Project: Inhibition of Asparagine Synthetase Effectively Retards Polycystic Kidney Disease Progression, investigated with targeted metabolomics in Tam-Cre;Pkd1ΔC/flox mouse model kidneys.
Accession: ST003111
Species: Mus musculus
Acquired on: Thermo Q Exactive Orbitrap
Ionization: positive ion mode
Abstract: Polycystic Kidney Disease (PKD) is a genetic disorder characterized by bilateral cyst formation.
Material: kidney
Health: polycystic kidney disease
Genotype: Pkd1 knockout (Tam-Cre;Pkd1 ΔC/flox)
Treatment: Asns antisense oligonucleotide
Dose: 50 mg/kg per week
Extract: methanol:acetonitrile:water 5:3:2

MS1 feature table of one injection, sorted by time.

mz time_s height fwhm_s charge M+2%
538.387 115 2.4e5 6 1 -
199.169 115 1.2e5 2 - -
568.217 115 1.0e5 1 - -
140.996 115 1.0e5 11 - -
119.528 115 8.9e4 15 - -
118.528 116 2.9e5 18 - -
188.128 116 2.1e5 2 - -
158.986 116 2.1e5 10 - -
496.273 116 1.3e5 3 - -
360.274 116 1.3e5 1 - -
395.257 116 1.2e5 1 - -
279.120 116 1.2e5 2 - -
220.064 116 1.1e5 2 - -
239.164 116 7.9e4 6 - -
167.055 116 7.5e4 1 - -
239.089 116 7.3e4 2 - -
302.305 116 7.1e4 1 - -
181.988 116 6.6e4 8 - -
186.149 116 6.5e4 2 - -
132.066 116 5.3e4 5 - -
184.986 116 6.9e5 11 1 38
276.199 116 5.6e5 1 1 -
156.991 116 5.0e5 11 - -
111.519 116 4.9e5 16 - -
315.264 116 2.9e5 1 - -
91.505 116 2.4e5 10 - -
245.095 116 2.2e5 1 - -
384.274 116 1.6e5 1 - -
357.279 116 1.5e5 1 - -
114.017 116 1.4e5 11 - -
526.258 116 1.2e5 1 - -
226.217 116 9.7e4 3 - -
105.520 116 9.0e4 5 - -
335.153 116 8.7e4 1 - -
345.188 116 8.6e4 1 - -
527.296 116 7.0e4 4 - -
142.123 116 6.7e4 2 - -
243.195 116 5.5e4 1 - -
359.327 116 1.0e6 1 1 -
316.248 116 9.2e5 1 1 -
